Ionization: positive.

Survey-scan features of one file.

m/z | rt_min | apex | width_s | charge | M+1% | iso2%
472.304 | 15.21 | 2.4e1 | 5 | - | - | -
547.458 | 15.21 | 2.2e1 | 5 | - | - | -
509.451 | 15.21 | 2.2e1 | 6 | - | - | -
495.453 | 15.21 | 1.6e1 | 4 | - | - | -
684.086 | 15.21 | 1.3e1 | 3 | - | - | -
622.580 | 15.22 | 4.1e1 | 5 | - | - | -
560.470 | 15.22 | 3.4e1 | 4 | - | - | -
551.492 | 15.22 | 3.0e1 | 6 | - | - | -
532.452 | 15.22 | 3.0e1 | 6 | - | - | -
156.993 | 15.22 | 2.3e1 | 16 | - | - | -
682.091 | 15.22 | 2.2e1 | 4 | - | - | -
639.605 | 15.22 | 1.3e1 | 7 | - | - | -
687.083 | 15.22 | 1.2e1 | 5 | - | - | -
145.957 | 15.23 | 5.5e1 | 27 | - | - | -
538.493 | 15.23 | 5.1e1 | 9 | - | - | -
537.482 | 15.23 | 2.4e1 | 5 | - | - | -
603.509 | 15.23 | 1.9e1 | 6 | - | - | -
454.403 | 15.23 | 1.3e1 | 8 | - | - | -
529.213 | 15.24 | 4.6e1 | 15 | - | - | -
101.511 | 15.24 | 4.5e1 | 38 | - | - | -
485.255 | 15.24 | 3.6e1 | 7 | - | - | -
539.150 | 15.24 | 3.0e1 | 7 | - | - | -
715.134 | 15.24 | 2.3e1 | 12 | - | - | -
534.465 | 15.25 | 4.8e1 | 24 | 1 | 47 | -
138.978 | 15.25 | 2.6e1 | 6 | - | - | -
611.566 | 15.25 | 1.9e1 | 6 | - | - | -
992.455 | 15.25 | 1.8e1 | 3 | - | - | -
659.580 | 15.25 | 1.6e1 | 9 | - | - | -
527.498 | 15.25 | 1.4e1 | 4 | - | - | -
606.542 | 15.25 | 4.5e1 | 15 | - | - | -
568.532 | 15.25 | 4.4e1 | 6 | - | - | -
567.522 | 15.25 | 2.4e1 | 10 | - | - | -
629.121 | 15.25 | 1.9e1 | 5 | - | - | -
692.652 | 15.25 | 1.8e1 | 3 | - | - | -
663.620 | 15.25 | 1.7e1 | 9 | - | - | -
673.580 | 15.25 | 1.4e1 | 4 | - | - | -
678.622 | 15.26 | 2.4e1 | 4 | - | - | -
586.498 | 15.26 | 2.4e1 | 9 | - | - | -
589.501 | 15.26 | 2.0e1 | 4 | - | - | -
561.478 | 15.26 | 1.7e1 | 4 | - | - | -
101.015 | 15.27 | 3.4e1 | 7 | - | - | -
577.502 | 15.27 | 2.8e1 | 4 | - | - | -
471.292 | 15.28 | 6.3e1 | 8 | - | - | -
548.472 | 15.28 | 5.0e1 | 27 | - | - | -
646.576 | 15.28 | 3.3e1 | 6 | - | - | -
967.470 | 15.28 | 1.9e1 | 8 | - | - | -
640.535 | 15.28 | 1.6e1 | 4 | - | - | -
587.499 | 15.28 | 1.5e1 | 6 | - | - | -
718.671 | 15.28 | 1.3e1 | 6 | - | - | -
548.478 | 15.29 | 5.5e1 | 5 | - | - | -
604.531 | 15.29 | 4.0e1 | 3 | - | - | -
676.606 | 15.29 | 3.1e1 | 4 | - | - | -
580.537 | 15.30 | 5.3e1 | 4 | - | - | -
576.507 | 15.30 | 5.3e1 | 8 | - | - | -
794.503 | 15.30 | 3.4e1 | 7 | - | - | -
609.567 | 15.30 | 2.5e1 | 4 | - | - | -
615.212 | 15.30 | 2.4e1 | 3 | - | - | -
584.163 | 15.30 | 2.3e1 | 3 | - | - | -
256.906 | 15.30 | 1.7e1 | 4 | - | - | -
571.438 | 15.30 | 1.6e1 | 4 | - | - | -
165.989 | 15.31 | 4.3e1 | 11 | - | - | -
618.538 | 15.31 | 4.2e1 | 9 | - | - | -
480.421 | 15.31 | 2.8e1 | 3 | - | - | -
679.610 | 15.31 | 2.0e1 | 5 | - | - | -
102.132 | 15.31 | 1.6e1 | 6 | - | - | -
629.135 | 15.31 | 1.3e1 | 6 | - | - | -
582.168 | 15.31 | 5.0e1 | 5 | - | - | -
496.448 | 15.31 | 4.1e1 | 20 | - | - | -
520.447 | 15.31 | 2.7e1 | 4 | - | - | -
538.154 | 15.31 | 1.8e1 | 5 | - | - | -
537.114 | 15.31 | 1.8e1 | 3 | - | - | -
495.436 | 15.31 | 1.7e1 | 5 | - | - | -
113.517 | 15.31 | 1.4e1 | 7 | - | - | -
101.077 | 15.32 | 6.1e1 | 5 | - | - | -
765.409 | 15.32 | 2.3e1 | 2 | - | - | -
600.500 | 15.32 | 2.1e1 | 3 | - | - | -
619.552 | 15.32 | 1.9e1 | 5 | - | - | -
611.581 | 15.32 | 1.6e1 | 5 | - | - | -
552.502 | 15.33 | 5.4e1 | 7 | - | - | -
531.226 | 15.33 | 3.3e1 | 4 | - | - | -
688.612 | 15.33 | 2.4e1 | 9 | - | - | -
767.393 | 15.33 | 2.3e1 | 11 | - | - | -
800.467 | 15.34 | 6.0e1 | 14 | - | - | -
522.464 | 15.34 | 4.8e1 | 5 | - | - | -
144.984 | 15.34 | 4.8e1 | 4 | - | - | -
614.525 | 15.34 | 2.6e1 | 4 | - | - | -
716.635 | 15.34 | 1.4e1 | 5 | - | - | -
427.273 | 15.35 | 6.5e1 | 11 | - | - | -
540.506 | 15.35 | 4.6e1 | 12 | 1 | 51 | 53
314.265 | 15.35 | 3.6e1 | 3 | - | - | -
623.582 | 15.35 | 3.4e1 | 7 | - | - | -
101.013 | 15.35 | 3.2e1 | 13 | - | - | -
532.462 | 15.35 | 2.7e1 | 3 | - | - | -
480.412 | 15.35 | 2.3e1 | 5 | - | - | -
700.610 | 15.35 | 1.9e1 | 4 | - | - | -
636.583 | 15.36 | 4.5e1 | 8 | - | - | -
595.547 | 15.36 | 3.4e1 | 6 | - | - | -
567.521 | 15.36 | 2.6e1 | 5 | - | - | -
544.435 | 15.36 | 1.7e1 | 4 | - | - | -
550.496 | 15.36 | 6.5e1 | 4 | - | - | -
115.970 | 15.36 | 4.6e1 | 12 | - | - | -
607.538 | 15.36 | 2.9e1 | 5 | - | - | -
555.520 | 15.36 | 2.4e1 | 7 | - | - | -
694.645 | 15.36 | 1.7e1 | 3 | - | - | -
413.263 | 15.36 | 1.6e1 | 3 | - | - | -
554.370 | 15.36 | 1.5e1 | 7 | - | - | -
618.558 | 15.37 | 4.9e1 | 9 | - | - | -
630.545 | 15.37 | 4.2e1 | 7 | - | - | -
593.538 | 15.37 | 3.8e1 | 14 | - | - | -
603.510 | 15.37 | 2.7e1 | 14 | - | - | -
690.638 | 15.37 | 2.5e1 | 5 | - | - | -
621.564 | 15.37 | 2.5e1 | 4 | - | - | -
631.539 | 15.37 | 1.9e1 | 4 | - | - | -
692.570 | 15.38 | 4.8e1 | 4 | - | - | -
577.508 | 15.38 | 3.0e1 | 3 | - | - | -
185.111 | 15.38 | 1.1e1 | 6 | - | - | -
608.571 | 15.39 | 4.5e1 | 5 | - | - | -
124.966 | 15.39 | 1.7e1 | 5 | - | - | -
301.130 | 15.39 | 1.7e1 | 3 | - | - | -
661.577 | 15.39 | 1.5e1 | 3 | - | - | -
580.166 | 15.39 | 1.5e1 | 5 | - | - | -
674.605 | 15.40 | 3.4e1 | 8 | - | - | -
284.900 | 15.40 | 3.3e1 | 4 | - | - | -
605.532 | 15.40 | 3.2e1 | 4 | - | - | -
183.959 | 15.40 | 1.4e1 | 5 | - | - | -
167.985 | 15.40 | 1.4e1 | 8 | - | - | -
524.483 | 15.41 | 5.4e1 | 6 | - | - | -
512.483 | 15.41 | 4.7e1 | 20 | - | - | -
551.497 | 15.41 | 4.0e1 | 6 | - | - | -
676.608 | 15.41 | 3.3e1 | 4 | - | - | -
584.569 | 15.41 | 1.6e1 | 4 | - | - | -
601.514 | 15.41 | 1.4e1 | 3 | - | - | -
313.891 | 15.41 | 1.3e1 | 4 | - | - | -
963.520 | 15.42 | 2.9e1 | 6 | - | - | -
569.538 | 15.42 | 2.4e1 | 7 | - | - | -
718.640 | 15.42 | 2.1e1 | 5 | - | - | -
521.442 | 15.42 | 2.0e1 | 5 | - | - | -
545.443 | 15.42 | 1.8e1 | 7 | - | - | -
117.962 | 15.42 | 1.7e1 | 5 | - | - | -
582.540 | 15.42 | 4.6e1 | 6 | - | - | -
588.504 | 15.42 | 4.4e1 | 16 | - | - | -
531.227 | 15.42 | 3.4e1 | 3 | - | - | -
467.243 | 15.42 | 2.9e1 | 4 | - | - | -
623.585 | 15.42 | 2.2e1 | 4 | - | - | -
765.408 | 15.42 | 2.0e1 | 5 | - | - | -
720.671 | 15.42 | 1.1e1 | 9 | - | - | -
144.984 | 15.43 | 6.6e1 | 33 | - | - | -
604.532 | 15.43 | 6.0e1 | 5 | - | - | -
182.959 | 15.43 | 5.1e1 | 22 | - | - | -
574.479 | 15.43 | 3.8e1 | 7 | - | - | -
605.545 | 15.43 | 2.8e1 | 3 | - | - | -
715.138 | 15.43 | 1.7e1 | 5 | - | - | -
497.457 | 15.43 | 1.3e1 | 4 | - | - | -
634.572 | 15.44 | 5.4e1 | 12 | - | - | -
526.495 | 15.44 | 4.6e1 | 6 | - | - | -
508.451 | 15.44 | 4.2e1 | 13 | - | - | -
563.487 | 15.44 | 3.2e1 | 3 | - | - | -
674.595 | 15.44 | 2.9e1 | 6 | - | - | -
513.488 | 15.44 | 1.9e1 | 7 | - | - | -
103.964 | 15.44 | 1.6e1 | 8 | - | - | -
564.506 | 15.45 | 7.6e1 | 22 | 1 | 47 | -
546.448 | 15.45 | 3.0e1 | 4 | - | - | -
525.485 | 15.45 | 2.9e1 | 5 | - | - | -
651.613 | 15.45 | 2.2e1 | 9 | - | - | -
533.443 | 15.45 | 2.0e1 | 9 | - | - | -
573.467 | 15.45 | 1.9e1 | 3 | - | - | -
499.470 | 15.45 | 1.8e1 | 4 | - | - | -
301.123 | 15.45 | 1.8e1 | 4 | - | - | -
471.195 | 15.45 | 1.4e1 | 7 | - | - | -
539.497 | 15.46 | 3.2e1 | 10 | - | - | -
146.979 | 15.46 | 3.2e1 | 6 | - | - | -
649.586 | 15.46 | 2.6e1 | 4 | - | - | -
484.447 | 15.46 | 2.4e1 | 8 | - | - | -
672.578 | 15.46 | 2.3e1 | 6 | - | - | -
625.587 | 15.46 | 2.3e1 | 6 | - | - | -
570.458 | 15.46 | 1.9e1 | 4 | - | - | -
702.633 | 15.46 | 1.9e1 | 5 | - | - | -
594.550 | 15.47 | 5.6e1 | 15 | - | - | -
628.531 | 15.47 | 3.2e1 | 8 | - | - | -
138.980 | 15.47 | 2.3e1 | 8 | - | - | -
505.419 | 15.47 | 1.3e1 | 8 | - | - | -
538.486 | 15.47 | 6.9e1 | 7 | - | - | -
622.581 | 15.47 | 5.6e1 | 4 | - | - | -
568.541 | 15.47 | 4.7e1 | 3 | - | - | -
647.565 | 15.47 | 3.2e1 | 5 | - | - | -
693.629 | 15.47 | 1.4e1 | 3 | - | - | -
580.531 | 15.48 | 5.8e1 | 10 | - | - | -
620.560 | 15.48 | 5.6e1 | 16 | - | - | -
596.562 | 15.48 | 4.9e1 | 15 | - | - | -
630.545 | 15.48 | 4.2e1 | 4 | - | - | -
453.761 | 15.48 | 2.2e1 | 5 | - | - | -
607.542 | 15.49 | 3.5e1 | 4 | - | - | -
546.460 | 15.49 | 3.5e1 | 12 | - | - | -
165.992 | 15.49 | 2.8e1 | 3 | - | - | -
964.515 | 15.49 | 2.7e1 | 11 | - | - | -
526.485 | 15.50 | 4.4e1 | 4 | - | - | -
284.903 | 15.50 | 3.0e1 | 5 | - | - | -
657.557 | 15.50 | 2.3e1 | 4 | - | - | -
492.424 | 15.50 | 2.2e1 | 7 | - | - | -
684.581 | 15.50 | 2.0e1 | 5 | - | - | -
